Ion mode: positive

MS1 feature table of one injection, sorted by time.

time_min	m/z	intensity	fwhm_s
16.97	547.491	3.7e1	6
16.97	746.745	2.1e1	3
16.98	496.473	5.2e1	9
16.98	672.636	4.9e1	3
16.98	692.700	4.6e1	8
16.98	647.628	4.6e1	3
16.98	603.406	1.2e1	4
16.99	629.563	4.2e1	8
17.00	284.184	4.1e1	3
17.00	407.334	3.4e1	6
17.00	686.436	3.0e1	3
17.00	802.782	2.8e1	6
17.01	303.303	4.0e1	2
17.01	786.791	1.4e1	4
17.01	698.650	5.3e1	5
17.01	555.455	1.8e1	4
17.02	583.590	5.2e1	5
17.02	640.588	5.2e1	3
17.02	499.507	2.7e1	6
17.02	838.834	2.6e1	5
17.02	483.478	1.6e1	4
17.02	128.955	1.2e1	3
17.03	522.498	7.1e1	10
17.03	649.643	6.5e1	6
17.03	546.497	6.4e1	26
17.03	631.596	5.5e1	4
17.03	532.491	4.9e1	4
17.03	561.504	4.6e1	4
17.03	612.627	4.4e1	3
17.03	673.640	4.0e1	5
17.03	529.420	2.9e1	5
17.04	609.605	7.2e1	15
17.04	679.677	4.7e1	6
17.04	670.629	4.4e1	5
17.04	525.513	4.2e1	9
17.04	397.313	1.8e1	5
17.05	666.685	6.7e1	5
17.05	661.636	5.7e1	5
17.05	539.533	5.3e1	15
17.05	587.529	4.8e1	7
17.05	527.523	4.0e1	4
17.05	716.688	3.8e1	9
17.05	703.673	2.9e1	5
17.05	519.456	2.7e1	7
17.05	149.934	2.5e1	9
17.05	766.738	2.2e1	7
17.05	136.022	2.2e1	7
17.05	472.482	2.0e1	4
17.06	659.623	4.9e1	16
17.06	556.577	4.6e1	8
17.06	619.445	2.9e1	11
17.06	719.711	2.8e1	9
17.06	760.769	2.8e1	7
17.06	756.724	2.7e1	5
17.06	103.961	2.2e1	3
17.06	217.109	1.9e1	3
17.06	617.576	7.1e1	8
17.06	611.626	5.7e1	10
17.06	558.505	4.3e1	4
17.06	555.570	4.3e1	14
17.06	728.702	4.2e1	4
17.06	411.346	3.7e1	4
17.06	186.150	2.7e1	9
17.06	741.873	2.1e1	5
17.06	102.129	1.2e1	5
17.07	716.705	5.4e1	12
17.07	584.618	5.3e1	5
17.07	547.500	4.9e1	8
17.07	679.700	4.5e1	6
17.07	527.541	3.5e1	3
17.07	545.478	2.8e1	9
17.07	537.907	2.8e1	5
17.07	727.668	2.1e1	3
17.08	534.499	6.9e1	13
17.08	589.545	6.5e1	27
17.08	700.661	5.6e1	7
17.08	677.666	4.9e1	4
17.08	523.501	4.5e1	5
17.08	629.579	4.4e1	6
17.08	355.284	3.5e1	3
17.08	712.660	3.5e1	5
17.08	641.572	2.8e1	8
17.08	103.956	2.5e1	17
17.08	385.288	2.1e1	4
17.09	549.512	5.6e1	10
17.09	572.519	5.4e1	11
17.09	571.491	4.7e1	10
17.09	702.861	4.5e1	8
17.09	640.649	4.5e1	5
17.09	684.650	4.4e1	7
17.09	541.551	4.4e1	11
17.09	492.449	4.1e1	7
17.09	500.519	3.2e1	14
17.09	466.439	2.4e1	5
17.09	673.877	2.4e1	7
17.09	383.284	2.3e1	6
17.09	729.691	2.3e1	5
17.09	407.331	1.8e1	4
17.09	105.956	1.6e1	7
17.09	112.111	1.5e1	8
17.10	633.612	7.2e1	15
17.10	510.507	6.6e1	5
17.10	575.528	6.5e1	8
17.10	634.871	5.9e1	12
17.10	704.706	5.1e1	6
17.10	691.689	4.0e1	5
17.10	559.492	3.1e1	5
17.10	478.437	2.9e1	6
17.10	436.386	1.9e1	3
17.10	401.288	1.5e1	5
17.11	678.679	6.9e1	2
17.11	668.622	6.1e1	8
17.11	702.686	6.0e1	8
17.11	665.675	4.8e1	4
17.11	535.495	4.7e1	20
17.11	718.702	4.6e1	4
17.11	673.631	4.4e1	5
17.11	544.478	4.3e1	8
17.11	657.607	4.3e1	6
17.11	507.464	3.2e1	6
17.11	726.683	3.0e1	4
17.11	746.733	2.9e1	3
17.11	513.511	2.4e1	6
17.11	974.815	2.0e1	2
17.11	508.945	1.6e1	5
17.12	406.331	5.4e1	12
17.12	525.521	5.0e1	7
17.12	470.462	3.1e1	5
17.12	741.874	3.0e1	4
17.12	671.633	2.9e1	2
17.12	491.422	2.2e1	5
17.12	217.104	1.9e1	6
17.12	591.565	6.9e1	10
17.12	520.485	6.9e1	28
17.12	680.672	5.2e1	4
17.12	599.524	4.1e1	10
17.12	573.510	3.8e1	8
17.12	838.836	3.6e1	6
17.12	484.488	3.5e1	6
17.12	639.538	2.3e1	2
17.12	751.773	2.1e1	4
17.12	938.741	2.0e1	6
17.12	304.976	1.9e1	9
17.12	102.127	1.8e1	5
17.12	903.735	1.5e1	6
17.13	686.654	6.2e1	10
17.13	498.897	5.9e1	10
17.13	617.571	5.7e1	5
17.13	631.592	5.6e1	5
17.13	597.616	5.1e1	6
17.13	626.562	4.6e1	4
17.13	401.934	4.3e1	7
17.14	563.529	7.1e1	10
17.14	642.589	6.4e1	6
17.14	520.478	5.8e1	4
17.14	670.619	5.4e1	13
17.14	146.982	4.5e1	15
17.14	720.723	4.0e1	4
17.14	695.719	2.9e1	7
17.14	585.608	2.2e1	4
17.15	553.553	6.2e1	13
17.15	714.687	4.2e1	10
17.15	802.788	4.1e1	20
17.15	521.483	3.9e1	15
17.15	605.898	2.9e1	5
17.15	697.665	2.1e1	4
17.16	600.550	6.6e1	10
17.16	487.366	6.6e1	7
17.16	647.624	6.5e1	10
17.16	617.585	6.2e1	6
17.16	659.620	4.9e1	5
17.16	313.234	2.0e1	7
17.16	357.257	1.8e1	5
17.17	770.850	5.3e1	4
17.17	698.673	4.5e1	5
17.17	657.612	4.3e1	4
17.17	737.546	4.1e1	7
17.17	518.474	3.6e1	4
17.17	778.559	2.9e1	6
17.17	537.913	2.7e1	6
17.17	466.442	2.6e1	7
17.17	457.336	2.4e1	4
17.17	773.777	2.1e1	3
17.17	645.607	5.7e1	12
17.17	753.425	5.4e1	4
17.17	611.632	5.1e1	5
17.17	498.504	5.0e1	7
17.17	547.491	4.8e1	5
17.17	766.547	4.1e1	3
17.17	102.088	2.6e1	5
17.17	774.563	2.3e1	5
17.17	186.147	2.2e1	8
17.18	649.645	6.3e1	6
17.18	1347.866	5.7e1	5
17.18	570.599	5.2e1	5
17.18	525.512	5.1e1	5
17.18	601.541	5.0e1	6
17.18	699.640	3.9e1	11
17.18	619.450	2.8e1	4
17.18	744.731	2.6e1	5
17.18	497.482	2.4e1	6
17.18	741.885	2.1e1	4
17.18	732.502	2.0e1	5
17.18	502.430	1.6e1	4
17.19	777.530	5.7e1	6
17.19	684.634	5.5e1	5
17.19	722.551	5.1e1	5
17.19	542.562	3.8e1	12
17.19	544.489	3.5e1	5
17.19	715.692	2.6e1	6
17.19	471.342	1.9e1	6
17.19	786.778	1.8e1	5
17.20	642.591	6.1e1	4
17.20	539.531	5.7e1	6
17.20	586.526	4.9e1	4
17.20	1083.771	4.2e1	6
17.20	747.510	4.1e1	6
17.20	611.513	3.0e1	5
17.20	870.778	2.8e1	9
17.20	491.434	2.1e1	3
17.21	721.552	5.2e1	6
17.21	492.447	3.8e1	17
17.21	1084.805	3.3e1	7
17.21	758.757	2.7e1	6
17.21	796.763	2.1e1	6
17.21	1006.777	1.8e1	4
17.22	706.710	5.4e1	8
17.22	687.644	3.9e1	7
17.22	673.646	3.6e1	6
17.22	517.438	2.8e1	4
17.22	809.861	2.2e1	3
17.23	631.586	6.4e1	3
17.23	702.854	5.6e1	6
17.23	556.578	4.1e1	4
17.23	521.473	3.6e1	7
17.23	546.504	6.2e1	6
17.23	734.773	5.7e1	9
17.23	645.593	5.5e1	4
17.23	413.267	5.2e1	5
17.23	527.530	3.4e1	14
17.23	720.759	2.6e1	5
17.23	945.835	1.9e1	3
17.24	617.571	7.1e1	29
17.24	600.541	6.5e1	22
17.24	686.657	5.5e1	6
17.24	583.606	5.1e1	5
17.24	441.304	3.5e1	5
17.24	511.499	3.4e1	10
17.24	497.495	3.0e1	3
17.24	685.649	2.8e1	10
17.24	754.710	2.5e1	3
17.25	653.657	5.0e1	6
17.25	558.496	4.6e1	12
17.25	528.547	4.3e1	11
17.25	730.713	4.1e1	6
17.25	146.981	3.8e1	17
17.25	537.920	3.4e1	5
17.25	619.450	3.1e1	3
17.25	569.462	1.8e1	4
17.26	658.628	7.2e1	5
17.26	611.620	6.9e1	7
17.26	603.561	6.8e1	12
17.26	661.641	5.0e1	12
17.26	677.662	4.8e1	4
17.26	691.682	4.5e1	11
17.26	509.484	3.5e1	11
17.26	464.424	2.1e1	5
17.27	628.580	6.8e1	7
17.27	651.650	5.6e1	8
17.27	714.687	5.0e1	5
17.27	693.701	4.7e1	10
17.27	655.589	3.4e1	5
17.27	938.763	2.0e1	4
17.28	589.542	6.5e1	11
17.28	525.521	5.4e1	9
17.28	518.465	4.3e1	9
17.28	545.480	3.9e1	9
17.28	708.740	3.2e1	3
17.28	796.747	1.7e1	6
17.28	634.873	6.7e1	4
17.28	631.599	5.2e1	6
17.28	682.631	4.6e1	7
17.28	598.625	4.3e1	3
17.28	559.498	4.0e1	7
17.28	585.513	3.7e1	15
17.28	728.722	3.5e1	5
17.28	724.682	3.2e1	5
17.28	740.709	2.3e1	5
17.28	452.414	2.3e1	4
17.29	531.383	6.2e1	8
17.29	494.473	4.8e1	8
17.29	599.522	4.2e1	3
17.29	657.607	3.7e1	3
17.29	504.449	3.3e1	5
17.29	480.444	3.3e1	4
17.29	741.875	3.2e1	4
17.29	514.521	3.2e1	4
17.29	530.838	3.1e1	11
17.29	495.472	2.8e1	20
17.29	673.892	2.5e1	4
17.29	102.090	2.3e1	8
17.29	438.401	2.3e1	4
17.29	483.464	2.2e1	4
17.30	508.485	6.8e1	30
17.30	534.490	6.6e1	4
17.30	629.566	5.7e1	19
17.30	1142.725	1.5e1	5
17.30	136.020	1.3e1	7
17.31	496.481	6.1e1	25
17.31	763.516	5.5e1	3
17.31	549.517	5.1e1	7
17.31	129.989	4.9e1	40
17.31	643.578	4.7e1	4
17.31	444.340	3.2e1	3
17.31	493.450	2.5e1	5
17.31	505.441	2.4e1	7
17.31	784.764	1.7e1	4
17.32	633.611	6.7e1	11
17.32	565.552	5.6e1	6
17.32	661.628	5.3e1	5
17.32	677.677	4.9e1	4
17.32	498.497	4.8e1	7
17.32	559.484	4.4e1	8
17.32	717.694	3.1e1	5
17.32	726.685	3.1e1	8
17.32	519.468	3.1e1	10
17.32	729.721	2.6e1	5
17.32	149.932	2.2e1	6
17.33	637.632	7.1e1	4
17.33	684.208	2.6e1	6
17.33	442.440	1.9e1	5
17.34	601.541	5.2e1	3
17.34	506.469	4.8e1	11
17.34	547.502	3.9e1	6
17.34	906.829	2.9e1	3
17.34	186.145	2.2e1	5
17.34	772.772	1.8e1	4
17.34	546.494	6.4e1	8
17.34	702.691	6.0e1	6
17.34	338.340	5.7e1	7
17.34	586.528	5.7e1	3
17.34	535.494	5.4e1	8
17.34	654.584	4.9e1	5
17.34	570.598	4.6e1	3
17.34	655.615	3.8e1	4
17.34	721.576	3.4e1	4
17.34	746.756	3.1e1	5
17.34	326.882	2.9e1	6
17.34	456.447	1.9e1	6
17.35	563.533	6.4e1	4
17.35	712.672	3.2e1	7
17.35	743.715	1.9e1	8
17.36	355.282	3.9e1	5
17.36	544.482	3.4e1	6
17.36	796.781	2.3e1	4
17.36	945.838	1.5e1	5
17.37	583.594	6.7e1	11
17.37	587.525	5.3e1	15
17.37	541.549	4.3e1	12
17.37	741.860	3.4e1	8
17.37	500.518	2.9e1	10
17.37	438.393	2.6e1	3
17.37	478.449	2.2e1	5
17.37	450.416	2.0e1	5
17.37	530.821	1.9e1	3
17.37	762.783	1.8e1	7
17.37	1045.781	1.2e1	4
17.38	399.312	5.9e1	14
17.38	838.829	5.2e1	14
17.38	406.334	4.6e1	5
17.38	494.464	4.2e1	5
17.38	513.524	3.2e1	7
17.39	688.679	6.7e1	4
17.39	732.725	3.8e1	5
17.39	468.451	3.3e1	5
17.39	763.509	3.3e1	4
17.39	744.722	3.0e1	5
17.39	786.776	1.5e1	4
17.39	560.521	6.9e1	4
17.39	637.644	6.3e1	7
17.39	647.630	5.7e1	12
17.39	556.570	5.2e1	14
17.39	584.603	4.9e1	6
17.39	714.683	4.8e1	8
17.39	643.594	4.5e1	22
17.39	673.637	4.4e1	3
17.39	521.481	3.5e1	4
17.39	543.437	2.5e1	5
17.39	493.469	2.1e1	4
17.40	549.512	5.9e1	14
17.40	698.654	4.4e1	8
17.40	236.972	2.1e1	8
17.40	821.595	2.1e1	5
17.40	431.922	1.3e1	4
17.41	496.475	6.5e1	5
17.41	561.513	5.9e1	10
17.41	575.526	5.7e1	8
17.41	631.593	5.3e1	4
17.41	750.734	2.8e1	5
17.41	505.453	1.9e1	4
